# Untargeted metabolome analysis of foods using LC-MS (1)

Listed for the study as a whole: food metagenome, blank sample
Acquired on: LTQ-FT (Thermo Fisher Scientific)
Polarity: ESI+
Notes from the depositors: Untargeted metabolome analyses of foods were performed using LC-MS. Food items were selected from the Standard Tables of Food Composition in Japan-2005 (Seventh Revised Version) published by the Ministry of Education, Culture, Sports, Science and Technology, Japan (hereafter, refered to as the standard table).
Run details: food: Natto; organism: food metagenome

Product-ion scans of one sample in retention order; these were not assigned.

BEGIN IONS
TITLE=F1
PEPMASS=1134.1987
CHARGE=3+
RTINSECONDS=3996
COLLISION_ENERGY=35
1973.448 999
1982.725 779
1880.338 524
1990.022 386
1988.188 378
1932.252 378
1894.172 371
1983.386 348
1970.845 341
1867.781 300
1920.677 282
1962.503 273
1910.546 269
1928.268 266
END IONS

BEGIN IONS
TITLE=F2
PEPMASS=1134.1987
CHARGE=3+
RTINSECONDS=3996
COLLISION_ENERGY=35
1986.915 999
1985.377 863
1979.490 667
1994.959 630
1963.429 555
1999.594 519
1990.348 443
1929.980 407
1939.867 400
1918.112 393
1975.636 370
1938.558 362
1992.229 352
1941.830 323
END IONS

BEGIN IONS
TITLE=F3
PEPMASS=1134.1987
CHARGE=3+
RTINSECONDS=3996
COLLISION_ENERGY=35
1986.326 999
1982.632 653
1992.782 582
1985.530 563
1988.755 558
1944.524 391
1999.913 334
1991.647 308
1951.035 302
1997.960 268
1990.350 262
1974.691 251
1949.212 217
1863.170 198
END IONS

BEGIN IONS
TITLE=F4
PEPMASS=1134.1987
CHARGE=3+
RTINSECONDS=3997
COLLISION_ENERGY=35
1973.698 999
1970.979 873
1932.587 779
1983.961 732
1944.641 495
1988.858 486
1968.049 435
1948.429 386
1993.470 374
1926.355 369
1461.970 330
1807.218 315
1998.394 290
1941.483 247
END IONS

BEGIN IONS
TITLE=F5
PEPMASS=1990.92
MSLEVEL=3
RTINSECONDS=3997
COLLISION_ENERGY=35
1981.260 999
1968.214 993
1989.180 774
1974.405 728
1913.580 695
1914.458 609
1846.948 521
1955.939 495
1953.314 410
1980.375 397
1970.494 283
1958.379 270
1930.154 256
1963.532 255
END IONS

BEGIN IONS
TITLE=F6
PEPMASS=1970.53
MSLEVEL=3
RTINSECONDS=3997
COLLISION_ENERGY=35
1960.310 999
1886.375 559
1803.570 518
1908.398 410
1948.014 382
1911.216 314
1933.697 293
1966.614 268
1955.802 241
1940.836 164
1917.922 161
1941.977 152
1875.451 131
1840.567 130
END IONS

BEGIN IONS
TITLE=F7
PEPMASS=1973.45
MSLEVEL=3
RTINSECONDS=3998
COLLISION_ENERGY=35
1946.917 999
1968.912 734
1967.020 627
1960.999 563
1956.962 427
1929.700 375
1946.107 281
1885.822 242
1963.899 242
1920.280 234
1951.186 223
1894.633 194
1862.065 190
1937.991 170
END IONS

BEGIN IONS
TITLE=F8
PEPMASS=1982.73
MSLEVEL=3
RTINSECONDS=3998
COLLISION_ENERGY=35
1917.544 999
1976.279 711
1914.788 543
1938.185 532
1863.203 410
1928.740 390
1921.609 303
1953.875 257
1874.587 246
1971.325 245
1908.513 236
1949.954 226
1970.404 216
1978.478 210
END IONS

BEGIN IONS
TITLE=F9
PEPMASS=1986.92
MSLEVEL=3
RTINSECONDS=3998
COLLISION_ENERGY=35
1955.602 999
1958.111 865
1891.351 604
1973.382 554
1948.541 495
1944.352 445
1936.628 427
1888.491 360
1950.340 242
1723.239 241
1959.831 232
1899.999 221
1964.840 204
1927.544 200
END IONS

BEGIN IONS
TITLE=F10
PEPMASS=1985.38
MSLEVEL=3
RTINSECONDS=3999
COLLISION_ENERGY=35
1958.507 999
1969.611 769
1978.146 496
1972.768 383
1980.594 197
1962.515 150
1951.551 145
1976.755 115
1979.697 111
1956.343 110
1915.798 83
1833.100 76
1904.620 71
1985.399 67
END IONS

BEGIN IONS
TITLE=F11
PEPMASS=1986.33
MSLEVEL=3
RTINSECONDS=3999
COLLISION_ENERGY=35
1950.689 999
1900.309 637
1938.829 562
1896.205 535
1917.040 507
1984.107 475
1969.379 330
1958.958 306
1945.517 304
1928.151 260
1898.866 250
1923.669 240
1981.234 219
1946.263 207
END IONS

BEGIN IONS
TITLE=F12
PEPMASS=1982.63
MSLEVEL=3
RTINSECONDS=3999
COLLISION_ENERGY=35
1978.723 999
1972.843 723
1964.947 213
1945.273 183
1961.851 127
1939.608 126
1935.954 107
1976.794 95
1910.347 91
1955.421 87
1917.078 86
1928.937 85
1953.691 75
1886.079 72
END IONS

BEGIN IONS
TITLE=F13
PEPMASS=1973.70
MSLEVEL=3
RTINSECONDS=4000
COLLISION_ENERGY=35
1899.621 999
1948.120 546
1953.033 244
1941.171 202
1967.962 188
1948.932 182
1959.875 164
1897.773 104
1934.764 102
1903.508 91
1896.194 89
1942.066 72
1862.338 69
1912.362 65
END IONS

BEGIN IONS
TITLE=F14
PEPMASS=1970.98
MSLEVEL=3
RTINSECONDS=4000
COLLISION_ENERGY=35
1885.212 999
1774.054 392
1934.453 352
1876.495 346
1964.411 304
1940.240 288
1893.660 268
1960.459 240
1959.812 229
1932.336 225
1881.728 187
1956.615 178
1838.042 174
1953.531 169
END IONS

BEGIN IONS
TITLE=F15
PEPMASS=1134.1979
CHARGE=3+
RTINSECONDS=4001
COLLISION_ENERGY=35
1926.175 999
1977.125 779
1885.403 599
1942.346 504
1932.512 361
1461.381 329
1996.467 314
1990.052 295
1922.047 290
1993.920 282
1988.638 281
1567.353 270
1090.011 269
1970.219 253
END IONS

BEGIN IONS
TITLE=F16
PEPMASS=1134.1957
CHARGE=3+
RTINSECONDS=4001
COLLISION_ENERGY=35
1956.736 999
1951.935 866
1978.052 831
1911.497 583
1988.556 567
1986.588 503
1976.504 485
1983.505 433
1965.537 409
1970.189 402
1953.010 345
1937.549 333
1954.243 310
1982.391 297
END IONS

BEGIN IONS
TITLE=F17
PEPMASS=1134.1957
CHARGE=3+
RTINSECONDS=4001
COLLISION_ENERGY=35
1983.749 999
1970.724 324
1931.302 302
1933.920 300
1973.291 286
1961.440 272
1935.817 268
1916.582 217
1917.774 196
1957.901 179
1510.100 173
1962.774 165
1937.115 156
1903.728 154
END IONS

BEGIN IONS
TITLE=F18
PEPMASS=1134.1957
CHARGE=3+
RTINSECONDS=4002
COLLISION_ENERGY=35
1988.263 999
1851.667 679
1997.980 329
1943.993 308
1966.472 217
1959.763 202
1942.868 200
1995.974 199
1963.248 184
1985.978 169
1989.056 154
1997.038 143
1990.564 120
1919.879 87
END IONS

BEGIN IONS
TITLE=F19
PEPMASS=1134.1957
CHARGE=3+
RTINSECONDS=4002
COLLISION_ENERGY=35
1930.788 999
1988.886 708
1982.865 501
1970.727 448
1956.589 300
1452.941 277
1906.296 261
1568.006 232
1999.766 224
1110.840 197
1119.870 189
1461.901 178
1876.902 177
1595.326 164
END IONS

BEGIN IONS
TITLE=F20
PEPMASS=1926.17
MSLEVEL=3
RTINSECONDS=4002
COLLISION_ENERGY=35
1861.123 999
1898.098 413
1866.211 341
1887.506 308
1902.288 272
1867.474 228
1923.763 187
1913.774 125
1892.802 98
1904.734 95
1875.144 82
1826.074 57
1901.493 51
1905.678 43
END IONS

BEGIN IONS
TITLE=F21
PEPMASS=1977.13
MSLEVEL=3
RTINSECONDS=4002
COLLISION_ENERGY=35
1871.358 999
1910.189 831
1942.248 636
1958.855 449
1939.277 355
1929.447 348
1932.214 321
1945.250 320
1930.109 262
1865.009 221
1897.964 198
1915.242 176
1949.366 165
1971.262 155
END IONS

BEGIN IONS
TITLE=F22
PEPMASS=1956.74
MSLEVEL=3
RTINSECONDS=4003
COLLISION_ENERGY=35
1871.313 999
1850.003 737
1954.489 691
1948.630 490
1926.771 473
1935.610 339
1813.728 274
1889.357 267
1840.730 209
1892.867 197
1842.578 193
1794.216 175
1936.973 170
1940.155 152
END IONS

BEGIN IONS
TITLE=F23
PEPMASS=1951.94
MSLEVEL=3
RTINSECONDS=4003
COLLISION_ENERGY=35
1934.155 999
1931.135 415
1920.956 362
1930.290 322
1818.593 299
1876.333 205
1910.223 186
1939.060 112
1901.364 99
1826.547 76
1949.737 74
1925.447 63
1881.172 63
1922.087 62
END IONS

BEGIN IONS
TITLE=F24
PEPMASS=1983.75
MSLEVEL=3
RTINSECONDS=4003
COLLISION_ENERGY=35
1949.816 999
1941.675 713
1974.884 599
1756.068 569
1965.261 483
1916.040 482
1955.521 361
1939.802 329
1976.234 326
1917.732 257
1948.018 239
1966.456 230
1968.683 215
1889.941 201
END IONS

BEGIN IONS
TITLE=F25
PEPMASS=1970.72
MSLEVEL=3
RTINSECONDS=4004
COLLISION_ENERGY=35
1961.023 999
1937.180 596
1823.670 573
1882.910 525
1919.587 512
1905.720 426
1883.796 417
1958.429 392
1922.165 369
1863.196 349
1897.129 348
1933.858 330
1915.364 300
1925.335 269
END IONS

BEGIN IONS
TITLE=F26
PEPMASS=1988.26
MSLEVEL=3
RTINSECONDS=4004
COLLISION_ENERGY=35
1907.240 999
1948.729 763
1938.359 727
1967.863 462
1986.559 252
1901.637 235
1982.003 178
1956.893 140
1947.359 130
1935.479 127
1959.915 127
1975.764 126
1897.695 87
1980.438 82
END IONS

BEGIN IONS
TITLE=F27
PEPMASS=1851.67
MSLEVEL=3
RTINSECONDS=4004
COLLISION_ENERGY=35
1847.158 999
1797.312 713
1834.598 713
1814.466 589
1817.343 251
1844.011 124
1831.051 99
1343.050 79
1701.021 71
1821.630 59
1836.843 55
1732.742 45
1801.471 44
1745.418 32
END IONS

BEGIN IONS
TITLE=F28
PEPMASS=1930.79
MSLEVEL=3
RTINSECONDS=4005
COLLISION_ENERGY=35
1876.317 999
1923.611 684
1924.311 679
1893.928 677
1901.812 541
1910.657 515
1854.256 503
1885.439 377
1884.723 346
1927.915 334
1887.455 267
1877.630 258
1845.823 255
1900.200 195
END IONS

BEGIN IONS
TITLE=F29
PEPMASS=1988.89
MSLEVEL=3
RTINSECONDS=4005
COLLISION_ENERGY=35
1943.111 999
1925.675 583
1966.747 515
1986.293 490
1947.939 437
1934.883 404
1982.610 345
1977.501 316
1951.611 313
1968.683 303
1972.759 250
1956.455 225
1983.284 222
1911.127 169
END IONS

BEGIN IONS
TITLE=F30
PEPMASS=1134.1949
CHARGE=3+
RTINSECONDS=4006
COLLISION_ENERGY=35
1999.712 999
1945.758 259
1912.269 227
1951.800 219
1869.252 192
1567.367 190
1994.579 189
1119.102 186
1934.744 163
1113.387 163
1404.009 159
1997.860 159
1950.444 158
1452.338 150
END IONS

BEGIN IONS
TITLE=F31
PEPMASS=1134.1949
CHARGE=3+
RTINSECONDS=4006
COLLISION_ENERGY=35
1999.333 999
1992.166 889
1983.148 685
1935.641 547
1985.387 482
1954.582 438
1869.038 290
1988.745 287
1997.859 241
1989.904 226
1976.208 166
1792.413 149
1996.276 124
1973.395 121
END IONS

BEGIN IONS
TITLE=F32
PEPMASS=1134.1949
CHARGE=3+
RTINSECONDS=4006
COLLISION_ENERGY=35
1954.380 999
1925.996 538
1940.832 463
1991.400 393
1946.464 372
1907.095 334
1981.788 325
1994.788 310
1595.610 300
1404.428 257
1096.327 219
1101.740 217
1461.745 209
1979.898 208
END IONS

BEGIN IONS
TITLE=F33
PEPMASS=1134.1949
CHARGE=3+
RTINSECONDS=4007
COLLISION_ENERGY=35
1943.366 999
1936.357 943
1998.018 815
1957.337 545
1992.290 419
1999.540 299
1982.688 298
1980.107 260
1970.593 236
1990.557 207
1981.788 193
1987.003 175
1950.294 175
1090.808 173
END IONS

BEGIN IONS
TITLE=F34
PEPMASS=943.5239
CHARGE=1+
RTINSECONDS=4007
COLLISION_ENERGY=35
853.646 999
940.268 821
926.744 709
900.839 535
830.443 512
611.307 301
926.120 258
921.060 241
703.891 190
814.290 169
END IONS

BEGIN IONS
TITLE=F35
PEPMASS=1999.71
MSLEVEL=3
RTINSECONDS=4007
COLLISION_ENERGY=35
1964.135 999
1909.153 896
1976.566 895
1971.785 880
1926.746 795
1962.082 759
1951.506 737
1952.584 732
1979.007 715
1987.263 609
1938.856 592
1936.333 588
1960.651 552
1998.203 536
END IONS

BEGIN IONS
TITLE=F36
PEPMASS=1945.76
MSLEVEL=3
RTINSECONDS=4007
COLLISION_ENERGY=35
1899.591 999
1863.814 739
1919.619 612
1938.634 402
1940.939 374
1911.574 341
1892.312 338
1885.435 301
1904.232 229
1941.562 225
1869.159 206
1916.264 203
1942.425 192
1811.289 183
END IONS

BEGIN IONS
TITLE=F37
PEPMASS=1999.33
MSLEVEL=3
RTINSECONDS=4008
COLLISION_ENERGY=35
1980.617 999
1963.546 834
1983.376 782
1971.282 486
1992.503 478
1984.590 429
1958.552 423
1932.639 398
1979.131 388
1990.232 368
1940.551 356
1962.683 349
1986.572 348
1979.781 328
END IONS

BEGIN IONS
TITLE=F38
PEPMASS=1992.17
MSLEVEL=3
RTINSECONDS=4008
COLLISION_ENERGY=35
1965.077 999
1971.524 709
1974.846 559
1959.049 558
1943.881 467
1968.656 396
1980.813 380
1987.331 292
1913.101 233
1877.942 228
1962.658 211
1956.177 198
1979.567 190
1963.829 186
END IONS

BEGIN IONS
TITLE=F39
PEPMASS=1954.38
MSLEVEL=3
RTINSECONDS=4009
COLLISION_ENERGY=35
1937.988 999
1942.908 922
1947.624 841
1909.870 744
1944.302 683
1940.491 558
1863.121 532
1949.213 522
1915.074 500
1934.241 343
1786.468 295
1877.603 276
1881.267 276
1924.321 273
END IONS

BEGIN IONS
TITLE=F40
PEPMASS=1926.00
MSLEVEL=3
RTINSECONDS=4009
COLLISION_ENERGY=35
1911.812 999
1908.589 461
1917.357 250
1900.566 244
1876.851 243
1896.028 235
1879.198 231
1881.907 213
1905.118 202
1859.794 180
1923.759 177
1817.433 176
1847.328 158
1874.559 149
END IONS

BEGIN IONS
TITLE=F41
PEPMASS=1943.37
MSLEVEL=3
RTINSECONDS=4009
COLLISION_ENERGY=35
1923.688 999
1941.012 108
1939.633 95
1877.853 91
1894.659 90
1882.118 64
1887.045 58
1937.351 52
1911.067 46
1799.496 42
1935.245 39
1809.783 36
1900.332 35
1897.860 33
END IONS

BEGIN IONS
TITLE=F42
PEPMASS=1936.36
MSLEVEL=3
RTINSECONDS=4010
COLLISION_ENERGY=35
1924.859 999
1928.579 308
1881.758 84
1900.599 73
1920.530 48
1910.581 38
1843.868 34
END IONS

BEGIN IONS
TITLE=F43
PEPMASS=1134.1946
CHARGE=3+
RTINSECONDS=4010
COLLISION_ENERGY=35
1948.622 999
1998.918 839
1830.599 407
1461.761 366
1114.092 292
1595.887 283
1568.474 263
1119.747 253
1096.810 245
1453.236 238
1957.593 212
1858.791 202
1933.246 200
1232.971 199
END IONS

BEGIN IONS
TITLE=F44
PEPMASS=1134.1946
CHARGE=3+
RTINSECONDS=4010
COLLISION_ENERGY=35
1928.445 999
1976.840 968
1993.195 865
1874.812 465
1917.544 423
1963.978 327
1984.421 279
1945.980 272
1120.390 269
1987.771 242
1999.674 235
1944.161 229
1939.865 210
1994.106 207
END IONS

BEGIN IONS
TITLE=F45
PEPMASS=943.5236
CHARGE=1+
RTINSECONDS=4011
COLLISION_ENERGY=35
696.158 999
882.152 947
749.272 814
874.283 778
915.732 684
731.022 658
825.153 643
599.480 625
441.200 594
820.387 537
734.061 526
839.164 504
924.616 479
911.634 476
END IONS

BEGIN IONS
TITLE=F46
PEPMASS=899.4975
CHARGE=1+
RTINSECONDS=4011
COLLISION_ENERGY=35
796.384 999
881.525 955
306.251 879
863.670 767
830.676 671
656.394 649
678.546 632
810.311 615
637.617 604
798.797 556
769.514 555
871.228 523
562.860 515
853.964 465
END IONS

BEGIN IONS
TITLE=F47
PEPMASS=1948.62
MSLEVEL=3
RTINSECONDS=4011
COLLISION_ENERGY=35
1913.451 999
1868.410 889
1886.505 606
1922.436 528
1875.164 283
1914.896 253
1935.989 245
1765.654 181
1937.648 174
1901.221 158
1883.884 101
1862.455 73
1898.175 72
739.165 64
END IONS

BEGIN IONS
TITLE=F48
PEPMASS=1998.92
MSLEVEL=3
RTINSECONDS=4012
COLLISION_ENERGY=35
1971.705 999
1984.408 646
1987.009 387
1976.852 355
1910.224 136
1919.652 111
1990.339 108
1928.040 72
1931.125 71
1964.476 67
1978.788 64
1953.993 49
1969.550 49
1937.192 44
END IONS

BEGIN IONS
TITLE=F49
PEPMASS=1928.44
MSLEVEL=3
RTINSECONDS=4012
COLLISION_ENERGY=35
1926.858 999
1888.990 191
1882.160 105
1890.393 87
1919.846 79
1863.366 63
1914.090 46
1832.960 34
1905.635 33
END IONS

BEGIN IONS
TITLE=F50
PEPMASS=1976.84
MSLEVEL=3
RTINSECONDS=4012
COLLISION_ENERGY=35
1952.195 999
1943.793 724
1954.024 701
1973.968 615
1888.772 483
1966.062 432
1858.248 413
1920.900 352
1940.218 273
1897.917 208
1868.249 200
1787.602 198
1924.168 179
1964.754 174
END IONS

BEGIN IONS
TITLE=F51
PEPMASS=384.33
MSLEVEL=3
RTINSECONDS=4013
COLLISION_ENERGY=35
366.335 999
279.314 73
338.218 36
258.216 32
END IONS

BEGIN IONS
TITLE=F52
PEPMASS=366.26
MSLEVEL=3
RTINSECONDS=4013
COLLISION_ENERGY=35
261.187 999
320.270 815
338.233 674
279.229 654
348.325 601
243.313 248
208.136 171
302.389 136
194.151 83
233.167 55
212.060 54
176.811 49
330.358 47
163.167 41
END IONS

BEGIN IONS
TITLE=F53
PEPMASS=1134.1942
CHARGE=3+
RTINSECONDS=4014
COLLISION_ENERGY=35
1957.948 999
1903.086 479
1568.441 401
1461.896 383
1453.266 383
1119.750 344
1404.636 294
1908.620 289
1988.450 267
1462.690 248
1063.949 234
1169.308 225
1095.878 216
1402.188 214
END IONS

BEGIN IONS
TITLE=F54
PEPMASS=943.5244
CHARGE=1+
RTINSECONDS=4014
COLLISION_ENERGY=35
860.557 999
914.844 703
895.780 578
738.661 451
824.746 385
915.635 385
744.893 356
810.229 312
641.716 273
833.962 223
605.232 200
925.464 190
441.107 179
796.128 113
END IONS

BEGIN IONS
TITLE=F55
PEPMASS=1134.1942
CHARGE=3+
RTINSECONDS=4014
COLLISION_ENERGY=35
1999.987 999
1957.883 614
1958.642 539
1982.099 354
1953.764 352
1994.609 233
1877.837 161
1948.819 156
1988.737 151
1091.205 139
1933.588 131
1596.537 130
1973.940 127
1872.929 125
END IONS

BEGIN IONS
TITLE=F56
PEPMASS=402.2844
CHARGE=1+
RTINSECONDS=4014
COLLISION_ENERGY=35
384.275 999
366.325 516
348.217 53
270.161 48
258.148 33
END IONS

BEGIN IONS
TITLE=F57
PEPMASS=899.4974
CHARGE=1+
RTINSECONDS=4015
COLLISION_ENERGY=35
834.023 999
872.762 779
824.470 613
442.268 578
851.085 477
752.886 433
762.982 401
766.521 384
581.317 382
802.308 378
786.524 314
812.719 306
863.734 271
729.823 265
END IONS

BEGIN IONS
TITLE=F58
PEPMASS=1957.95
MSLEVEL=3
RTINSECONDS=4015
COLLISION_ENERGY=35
1916.499 999
1940.037 636
1907.273 631
1781.686 352
1874.552 145
1877.522 134
1869.918 120
1929.688 118
1609.264 70
1864.812 67
1934.464 54
1913.849 48
1914.783 45
1951.277 42
END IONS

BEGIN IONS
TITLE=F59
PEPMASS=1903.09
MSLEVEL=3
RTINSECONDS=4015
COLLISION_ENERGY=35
1891.017 999
1896.374 706
1889.012 279
1863.037 271
1820.980 197
1900.503 138
1872.176 114
1810.172 110
1790.884 106
1832.602 85
1816.541 71
1724.248 63
1864.527 63
1802.520 34
END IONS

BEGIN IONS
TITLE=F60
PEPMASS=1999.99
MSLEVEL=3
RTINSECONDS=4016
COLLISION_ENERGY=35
1985.364 999
1997.297 977
1935.233 676
1941.280 593
1922.355 479
1992.168 407
1962.820 359
1958.009 335
1915.249 267
1952.852 260
1977.331 245
1904.536 239
1760.115 232
1950.460 207
END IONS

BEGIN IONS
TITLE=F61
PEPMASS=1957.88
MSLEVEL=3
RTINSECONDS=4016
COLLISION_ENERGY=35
1947.303 999
1903.021 340
1953.527 278
1933.820 269
1906.704 262
1912.088 215
1954.876 144
1938.137 89
1935.733 77
1875.233 74
1917.212 73
1881.221 70
1919.481 69
1864.524 57
END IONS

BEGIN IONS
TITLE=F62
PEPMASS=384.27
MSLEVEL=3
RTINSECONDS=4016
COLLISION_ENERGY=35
366.299 999
338.210 53
279.276 47
348.254 31
END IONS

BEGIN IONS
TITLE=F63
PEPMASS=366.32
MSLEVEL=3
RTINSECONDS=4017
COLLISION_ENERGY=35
320.282 999
338.200 735
261.287 729
348.308 543
279.174 446
243.253 444
163.025 129
277.441 119
177.199 103
310.058 85
230.035 78
194.182 77
145.281 71
173.249 67
END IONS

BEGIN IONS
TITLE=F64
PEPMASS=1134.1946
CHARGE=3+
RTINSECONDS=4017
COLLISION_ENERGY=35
1945.281 999
1963.244 567
1981.562 431
1899.150 345
1998.466 276
1943.575 215
1993.914 180
1953.371 179
1999.891 161
1892.054 136
1969.940 128
1878.189 127
1922.699 122
1936.431 119
END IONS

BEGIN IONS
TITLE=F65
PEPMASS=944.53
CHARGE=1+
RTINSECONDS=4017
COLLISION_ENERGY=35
918.160 999
927.180 790
922.967 637
926.352 596
412.140 564
809.606 551
903.294 532
823.588 516
888.455 459
899.415 453
843.253 445
552.253 407
876.930 407
695.553 370
END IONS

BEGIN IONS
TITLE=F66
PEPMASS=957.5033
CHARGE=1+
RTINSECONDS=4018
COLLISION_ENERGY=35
940.545 999
713.569 728
439.442 686
773.125 635
527.989 571
771.813 518
867.703 515
923.589 418
597.216 402
358.236 347
765.314 346
882.176 335
939.773 321
752.166 313
END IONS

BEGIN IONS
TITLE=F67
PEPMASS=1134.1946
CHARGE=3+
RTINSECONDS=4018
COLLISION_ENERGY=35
1941.618 999
1999.906 693
1943.457 566
1992.426 532
1091.604 463
1463.218 453
1097.271 438
1569.450 420
1102.797 402
1991.469 368
1114.571 357
1120.215 293
1588.045 266
1931.949 255
END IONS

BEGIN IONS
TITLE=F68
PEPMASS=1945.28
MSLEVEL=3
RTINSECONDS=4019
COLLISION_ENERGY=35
1932.340 999
1917.199 973
1912.256 303
1934.375 168
1840.887 120
1933.085 113
1877.472 101
1875.566 99
1856.405 77
1908.371 77
1936.619 77
1823.128 37
1914.819 36
1926.193 36
END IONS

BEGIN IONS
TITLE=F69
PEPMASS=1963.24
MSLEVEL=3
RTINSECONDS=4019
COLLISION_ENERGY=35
1914.135 999
1913.289 472
1779.755 285
1933.311 221
1924.312 206
1879.943 154
1942.261 149
1957.442 149
1939.884 131
1850.619 83
1919.684 83
1948.115 82
1935.313 69
1953.341 62
END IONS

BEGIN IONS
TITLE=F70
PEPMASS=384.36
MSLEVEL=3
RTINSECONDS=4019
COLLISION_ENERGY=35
366.286 999
279.314 71
258.210 52
348.505 41
338.338 34
261.359 31
END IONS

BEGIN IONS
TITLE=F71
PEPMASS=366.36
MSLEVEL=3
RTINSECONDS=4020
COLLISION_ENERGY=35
261.245 999
348.390 525
320.289 397
338.304 352
279.214 245
243.198 228
194.282 99
282.402 72
105.930 71
296.106 70
252.319 63
163.288 59
330.575 57
238.221 42
END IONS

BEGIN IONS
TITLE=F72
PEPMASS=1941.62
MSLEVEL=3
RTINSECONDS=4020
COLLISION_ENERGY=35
1889.736 999
1904.446 165
1883.413 155
1824.914 117
1870.505 80
1913.998 74
1903.597 66
1898.307 52
1777.672 48
1918.315 43
1876.319 38
1934.615 37
1916.438 36
1912.145 34
END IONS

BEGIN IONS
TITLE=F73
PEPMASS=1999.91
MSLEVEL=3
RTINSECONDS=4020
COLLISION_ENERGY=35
1980.053 999
1967.053 318
1967.993 180
1992.893 52
1947.320 41
1869.180 38
1926.445 38
1994.213 37
1873.936 32
1990.104 31
END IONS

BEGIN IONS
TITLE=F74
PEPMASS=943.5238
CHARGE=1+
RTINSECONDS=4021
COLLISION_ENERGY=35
917.057 999
926.399 900
831.547 776
858.341 681
785.567 521
822.484 521
457.330 491
852.479 470
845.073 466
854.673 347
433.117 343
654.258 343
753.850 250
601.568 245
END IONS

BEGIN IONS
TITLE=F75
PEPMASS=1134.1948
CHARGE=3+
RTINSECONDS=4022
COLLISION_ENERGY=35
1952.467 999
1984.078 998
1955.077 372
1922.795 351
1978.750 289
1937.966 106
1902.311 97
1941.969 93
1454.744 88
1512.230 82
1091.558 81
1463.589 78
1908.715 71
1058.601 57
END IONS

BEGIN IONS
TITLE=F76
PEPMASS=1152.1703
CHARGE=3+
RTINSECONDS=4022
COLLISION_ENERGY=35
1966.849 999
1300.168 505
1137.644 488
1940.978 357
1291.770 272
1291.035 207
1068.430 204
1817.153 183
1062.973 177
1081.976 162
1975.705 161
1282.541 160
1072.521 155
1981.862 144
END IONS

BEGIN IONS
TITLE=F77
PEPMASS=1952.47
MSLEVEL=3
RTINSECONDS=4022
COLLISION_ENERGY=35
1947.760 999
1873.325 511
1922.365 462
1941.703 195
1948.832 171
1916.490 108
1870.472 97
1908.818 83
1749.308 77
1906.585 73
1913.669 52
1882.436 50
1934.177 48
1751.310 48
END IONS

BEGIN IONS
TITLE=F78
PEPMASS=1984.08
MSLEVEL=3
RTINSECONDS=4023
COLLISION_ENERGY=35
1942.665 999
1960.822 672
1887.236 614
1948.233 438
1974.855 287
1923.632 210
687.617 197
1857.024 170
1792.415 162
1936.130 146
1892.218 137
1802.798 134
1967.282 111
1950.444 103
END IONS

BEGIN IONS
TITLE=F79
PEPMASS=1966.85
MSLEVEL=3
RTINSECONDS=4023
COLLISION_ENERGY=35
1948.356 999
1753.853 758
1924.260 369
1904.142 332
1927.776 314
1916.814 304
1963.676 264
1957.469 164
1954.860 143
1917.486 98
1960.990 96
1953.974 82
1894.120 81
1737.313 70
END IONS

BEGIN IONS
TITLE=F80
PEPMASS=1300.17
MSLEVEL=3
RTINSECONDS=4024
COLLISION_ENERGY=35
1282.289 999
1273.173 417
1264.702 397
1274.660 163
1109.288 152
1136.072 151
569.213 145
1051.494 143
1283.067 132
964.221 122
1134.223 116
1142.555 98
1177.229 93
1256.444 80
END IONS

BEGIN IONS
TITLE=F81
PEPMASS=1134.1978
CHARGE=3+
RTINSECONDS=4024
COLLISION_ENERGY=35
1989.182 999
1974.488 521
1954.962 454
1943.983 392
1987.761 339
1860.277 327
1045.267 305
1945.916 298
1567.093 286
1452.003 278
1966.858 275
1980.257 270
1871.451 246
1461.357 239
END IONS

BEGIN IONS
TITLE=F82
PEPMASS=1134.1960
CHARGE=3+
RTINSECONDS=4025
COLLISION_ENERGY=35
1452.161 999
1876.203 933
1232.003 900
976.104 835
1168.078 834
1057.744 830
1461.129 830
1925.938 821
1945.798 809
1509.512 799
1394.792 795
1110.590 754
1084.425 737
1980.810 735
END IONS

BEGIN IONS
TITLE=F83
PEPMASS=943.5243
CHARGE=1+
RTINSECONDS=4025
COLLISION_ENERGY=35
775.466 999
449.486 918
892.909 799
767.649 796
617.437 749
908.325 743
467.464 734
423.389 733
818.831 708
895.949 683
600.353 672
622.337 585
779.450 577
726.640 576
END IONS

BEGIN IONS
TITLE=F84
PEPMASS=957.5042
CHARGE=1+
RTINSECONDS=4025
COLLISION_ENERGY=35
898.726 999
572.751 764
909.448 743
845.327 701
906.071 595
941.169 561
573.385 517
940.396 461
798.722 457
718.606 390
878.123 334
858.770 290
915.203 253
889.447 241
END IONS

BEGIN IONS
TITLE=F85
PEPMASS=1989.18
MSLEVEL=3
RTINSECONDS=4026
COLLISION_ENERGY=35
1930.043 999
1979.375 816
1977.621 437
1976.562 233
1909.198 109
1959.605 93
1905.794 79
1920.690 71
1890.049 68
1974.017 59
1801.455 53
1951.854 50
1908.547 49
1937.484 41
END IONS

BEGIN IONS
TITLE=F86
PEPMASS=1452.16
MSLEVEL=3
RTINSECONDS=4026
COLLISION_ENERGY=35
1127.617 999
673.512 610
883.863 180
436.015 113
END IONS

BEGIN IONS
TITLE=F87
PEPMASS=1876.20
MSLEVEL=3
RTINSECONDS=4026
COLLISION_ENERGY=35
1867.787 999
1855.070 670
1830.216 171
1756.343 130
1601.865 121
1845.485 110
1768.020 94
1865.071 89
1827.929 82
1798.607 64
1751.248 55
1869.167 43
1862.822 42
1859.905 37
END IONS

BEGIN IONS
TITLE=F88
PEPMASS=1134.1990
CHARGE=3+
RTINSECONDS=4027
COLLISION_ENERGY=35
1982.061 999
1995.027 636
1451.997 628
1461.017 518
1931.493 485
1880.208 482
1232.138 425
1096.037 414
1094.789 369
1116.453 356
1937.192 320
1909.930 314
1493.904 312
1594.727 299
END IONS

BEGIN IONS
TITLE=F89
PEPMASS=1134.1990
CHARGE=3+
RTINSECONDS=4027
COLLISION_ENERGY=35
1978.840 999
1941.185 706
1966.642 544
1461.197 377
1118.998 358
1594.870 324
1095.967 323
1452.577 322
1090.684 292
1567.302 285
1101.437 263
1113.110 248
1972.479 247
1116.453 232
END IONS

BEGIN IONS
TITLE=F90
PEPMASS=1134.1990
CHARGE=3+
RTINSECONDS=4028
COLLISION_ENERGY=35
1910.681 999
1461.504 737
1979.597 566
1113.480 528
1595.213 482
1509.929 426
1090.266 414
1116.470 364
1403.807 357
1452.448 351
1118.924 287
1033.683 270
1567.567 266
1111.084 260
END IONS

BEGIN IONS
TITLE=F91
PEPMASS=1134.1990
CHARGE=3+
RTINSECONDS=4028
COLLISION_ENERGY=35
1999.375 999
1955.067 337
1949.010 98
1972.251 90
1911.319 82
1991.785 70
1982.659 68
1885.002 68
1986.428 66
1879.394 53
1887.259 52
1847.110 41
1937.013 38
1856.811 36
END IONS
